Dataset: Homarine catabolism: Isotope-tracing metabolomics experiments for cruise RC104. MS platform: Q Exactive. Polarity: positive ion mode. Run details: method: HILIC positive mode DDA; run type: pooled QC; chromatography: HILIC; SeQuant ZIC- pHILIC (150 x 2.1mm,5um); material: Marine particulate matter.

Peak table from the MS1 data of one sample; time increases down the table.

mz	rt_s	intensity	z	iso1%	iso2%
413.996	1384	1.1e4	-	-	-
558.917	1384	1.0e4	-	-	-
62.982	1384	8.7e3	-	-	-
127.087	1384	8.2e3	-	-	-
226.021	1386	5.5e4	-	-	-
328.977	1386	4.9e4	-	-	-
156.982	1386	3.8e4	-	-	-
203.993	1386	3.6e4	-	-	-
542.940	1386	2.5e4	-	-	-
169.047	1386	1.3e4	-	-	-
230.084	1386	9.0e3	-	-	-
330.975	1386	8.9e3	-	-	-
309.954	1386	8.6e3	-	-	-
232.984	1387	3.0e4	-	-	-
502.914	1387	2.3e4	-	-	-
397.971	1387	2.2e4	-	-	-
415.981	1387	1.9e4	-	-	-
329.964	1387	1.9e4	-	-	-
412.947	1387	1.7e4	-	-	-
543.941	1387	1.6e4	-	-	-
650.883	1387	1.2e4	-	-	-
103.551	1387	1.2e4	-	-	-
269.974	1387	8.4e3	-	-	-
496.917	1389	2.4e4	-	-	-
167.043	1389	2.0e4	-	-	-
123.015	1389	1.6e4	-	-	-
279.159	1389	1.3e4	-	-	-
368.957	1389	1.3e4	-	-	-
74.531	1389	1.2e4	-	-	-
206.934	1389	1.1e4	-	-	-
112.051	1389	9.8e3	-	-	-
122.071	1389	7.9e3	-	-	-
165.051	1390	2.1e4	-	-	-
416.978	1390	1.9e4	-	-	-
183.081	1390	1.7e4	-	-	-
517.891	1390	1.6e4	-	-	-
125.047	1390	1.6e4	-	-	-
504.912	1390	1.2e4	-	-	-
74.033	1390	1.1e4	-	-	-
399.968	1390	1.1e4	-	-	-
80.050	1390	1.1e4	-	-	-
280.999	1392	1.2e4	-	-	-
99.041	1393	5.8e4	-	-	-
414.980	1393	3.4e4	-	-	-
352.980	1393	2.9e4	-	-	-
648.884	1393	1.7e4	-	-	-
257.962	1393	1.3e4	-	-	-
161.013	1393	8.2e3	-	-	-
224.036	1394	4.3e4	-	-	-
398.967	1394	2.3e4	-	-	-
647.883	1394	2.1e4	-	-	-
503.911	1394	2.1e4	-	-	-
145.934	1394	1.6e4	-	-	-
663.861	1394	1.2e4	-	-	-
97.040	1394	1.1e4	-	-	-
518.892	1394	1.0e4	-	-	-
243.031	1394	1.0e4	-	-	-
290.997	1394	9.8e3	-	-	-
234.115	1394	8.3e3	-	-	-
165.064	1396	5.7e4	-	-	-
498.950	1396	2.3e4	1	48	-
331.010	1396	2.2e4	-	-	-
168.050	1396	2.1e4	-	-	-
215.145	1396	1.7e4	-	-	-
137.056	1396	1.5e4	-	-	-
117.102	1396	1.2e4	-	-	-
123.055	1396	8.5e3	-	-	-
167.013	1396	8.1e3	-	-	-
284.988	1397	5.2e4	-	-	-
271.008	1397	4.1e4	-	-	-
171.959	1397	3.2e4	-	-	-
236.074	1397	3.0e4	-	-	-
439.994	1397	1.7e4	-	-	-
123.066	1397	1.4e4	-	-	-
130.086	1397	1.2e4	-	-	-
604.894	1397	1.1e4	-	-	-
238.035	1397	1.1e4	-	-	-
240.014	1397	9.1e3	-	-	-
157.979	1399	5.1e4	-	-	-
140.067	1399	4.8e4	-	-	-
201.021	1399	2.3e4	-	-	-
212.986	1399	2.0e4	-	-	-
157.031	1399	1.7e4	-	-	-
104.049	1399	1.7e4	-	-	-
123.016	1399	1.5e4	-	-	-
155.066	1399	1.2e4	-	-	-
202.005	1399	1.0e4	-	-	-
312.016	1400	2.0e4	-	-	-
603.893	1400	1.5e4	-	-	-
226.034	1400	1.4e4	-	-	-
217.006	1400	1.3e4	-	-	-
262.049	1400	1.2e4	-	-	-
142.064	1400	1.1e4	-	-	-
165.012	1400	9.8e3	-	-	-
89.080	1400	7.8e3	-	-	-
166.072	1401	5.2e4	-	-	-
199.006	1401	5.1e4	-	-	-
190.956	1401	4.3e4	-	-	-
98.995	1401	4.1e4	-	-	-
77.039	1401	1.9e4	-	-	-
